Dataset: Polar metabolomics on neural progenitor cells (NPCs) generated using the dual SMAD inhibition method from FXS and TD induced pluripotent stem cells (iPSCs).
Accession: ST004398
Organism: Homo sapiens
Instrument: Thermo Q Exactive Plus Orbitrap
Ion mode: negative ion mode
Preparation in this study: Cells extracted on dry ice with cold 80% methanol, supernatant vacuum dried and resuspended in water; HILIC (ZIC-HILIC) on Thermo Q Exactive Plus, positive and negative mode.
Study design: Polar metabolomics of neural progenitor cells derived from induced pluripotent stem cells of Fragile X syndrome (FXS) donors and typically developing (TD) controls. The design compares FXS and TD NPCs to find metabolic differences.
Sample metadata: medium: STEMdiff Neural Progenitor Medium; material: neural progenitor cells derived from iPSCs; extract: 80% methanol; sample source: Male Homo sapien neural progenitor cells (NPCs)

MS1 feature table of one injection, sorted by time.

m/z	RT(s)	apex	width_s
126.055	711	2.0e5	19
167.045	711	2.0e5	6
240.871	711	1.9e5	33
195.052	711	1.7e5	17
139.061	711	1.7e5	12
186.067	711	1.7e5	20
119.043	711	1.7e5	12
85.039	711	1.6e5	13
166.025	711	1.5e5	10
85.003	711	1.5e5	7
134.054	711	1.4e5	6
92.013	711	1.4e5	32
131.043	711	1.4e5	16
174.030	711	1.4e5	12
121.003	711	1.3e5	10
162.041	711	1.3e5	6
390.116	711	1.3e5	13
151.070	711	1.3e5	29
165.066	711	1.3e5	29
87.019	711	1.3e5	30
148.014	711	1.2e5	6
204.033	712	3.3e5	16
237.007	712	1.7e5	9
579.028	715	9.3e5	10
521.984	715	6.8e5	16
117.019	716	4.4e5	6
543.951	716	2.2e5	17
238.870	716	1.6e5	32
386.034	718	1.4e5	13
182.963	718	1.3e5	42
376.100	718	1.3e5	13
145.013	719	3.7e5	12
122.032	719	1.4e5	30
233.030	719	5.5e5	10
117.019	721	3.9e5	6
237.871	721	1.3e5	30
171.030	723	1.6e5	24
162.959	725	2.2e5	57
117.020	726	4.8e5	7
180.957	726	1.7e5	63
122.043	728	1.3e5	13
204.052	731	2.2e5	13
72.992	731	2.1e5	36
162.041	731	1.4e5	11
169.097	731	1.3e5	21
74.992	732	3.8e5	89
311.169	732	2.0e5	56
325.185	735	2.6e5	56
187.081	735	1.6e5	22
131.043	735	1.6e5	11
117.020	736	6.0e5	7
109.003	736	2.8e5	17
164.057	736	2.2e5	14
167.045	736	2.2e5	6
195.052	736	1.7e5	40
160.070	736	1.7e5	40
192.088	736	1.7e5	16
85.003	736	1.6e5	20
102.018	736	1.5e5	47
148.070	736	1.3e5	7
122.966	738	1.7e5	62
156.942	738	1.3e5	32
232.925	739	2.4e5	17
265.148	739	2.3e5	56
173.957	739	1.7e5	19
208.934	739	1.5e5	17
324.150	739	1.5e5	16
154.946	741	3.8e5	27
170.996	741	2.2e5	57
323.146	741	8.2e5	18
153.066	742	9.8e5	19
140.965	742	1.9e5	72
345.128	742	1.3e5	17
485.200	742	1.5e5	17
117.020	744	8.3e5	6
118.003	744	4.4e5	7
220.084	744	3.4e5	4
187.073	744	3.2e5	7
144.019	744	3.0e5	7
192.077	744	2.9e5	7
223.074	744	2.7e5	5
188.046	744	2.6e5	7
209.067	744	2.3e5	7
174.030	744	2.3e5	7
192.041	744	2.2e5	7
204.052	744	2.2e5	7
221.068	744	2.2e5	8
201.041	744	2.1e5	6
234.100	744	2.1e5	8
186.041	744	1.8e5	7
197.083	744	1.8e5	7
240.100	744	1.8e5	6
226.084	744	1.7e5	5
148.014	744	1.5e5	6
228.052	744	1.5e5	5
214.109	744	1.5e5	9
296.127	744	1.5e5	6
130.050	744	1.4e5	90
113.023	744	1.4e5	32
203.076	744	1.4e5	7
197.057	744	1.4e5	22
166.025	744	1.3e5	7
163.025	744	1.2e5	10
147.030	745	7.1e5	7
110.023	745	6.6e5	7
89.013	745	5.3e5	7
239.105	745	3.8e5	5
155.035	745	3.7e5	7
143.035	745	3.7e5	10
219.088	745	3.5e5	7
215.093	745	3.0e5	9
257.079	745	2.3e5	6
186.067	745	2.1e5	6
163.050	745	2.1e5	9
207.052	745	2.1e5	22
121.003	745	2.1e5	9
112.003	745	2.0e5	31
206.057	745	1.9e5	7
109.003	745	1.9e5	13
176.065	745	1.8e5	27
181.072	745	1.8e5	7
233.068	745	1.8e5	6
175.025	745	1.8e5	20
187.081	745	1.7e5	9
222.078	745	1.7e5	6
152.082	745	1.6e5	9
280.096	745	1.6e5	6
151.070	745	1.6e5	9
189.089	745	1.6e5	10
190.081	745	1.5e5	16
131.060	745	1.5e5	11
149.071	745	1.5e5	24
188.082	745	1.5e5	11
145.040	745	1.5e5	7
199.098	745	1.4e5	10
256.095	745	1.4e5	11
192.052	745	1.3e5	13
219.052	745	1.3e5	11
99.055	746	1.9e5	13
154.025	746	1.6e5	50
440.022	752	4.3e5	17
462.004	752	2.5e5	17
364.014	752	1.8e5	17
461.990	752	1.6e5	17
440.009	754	2.2e5	16
502.014	755	7.5e5	11
418.041	755	1.7e5	11
284.041	755	6.9e5	10
380.029	755	2.7e5	12
424.036	756	9.3e5	13
641.133	756	5.7e5	7
685.098	756	4.6e5	10
146.045	756	3.9e5	11
128.526	756	2.5e5	11
501.017	756	1.9e5	14
679.085	756	1.7e5	9
80.016	756	1.7e5	11
328.048	757	2.9e5	12
423.040	757	2.5e5	11
441.985	757	2.2e5	13
579.991	757	1.8e5	13
362.019	757	1.6e5	11
419.988	758	3.0e5	10
173.008	758	2.4e5	16
358.019	758	2.2e5	14
137.531	758	1.3e5	9
241.084	759	3.7e5	7
230.068	759	2.9e5	7
246.100	759	2.4e5	10
186.041	759	2.3e5	9
204.052	759	1.9e5	14
320.037	759	1.8e5	12
185.154	759	1.6e5	152
235.083	759	1.4e5	9
227.093	759	1.4e5	4
166.025	759	1.4e5	11
203.068	759	1.4e5	6
165.030	759	1.3e5	13
217.054	759	1.3e5	9
153.041	759	1.2e5	7
271.095	759	1.9e5	7
229.073	759	1.5e5	5
296.127	759	1.3e5	7
256.095	759	1.3e5	9
364.026	761	4.9e5	17
123.066	761	1.5e5	6
113.023	761	1.4e5	16
126.055	761	1.4e5	50
117.020	762	6.4e5	9
220.084	762	2.8e5	6
164.057	762	2.5e5	7
192.088	762	1.9e5	7
106.044	762	1.8e5	6
131.043	762	1.8e5	7
197.083	762	1.7e5	16
207.052	762	1.6e5	10
386.008	762	1.4e5	19
121.003	762	1.3e5	7
214.109	762	1.3e5	7
188.082	762	1.3e5	11
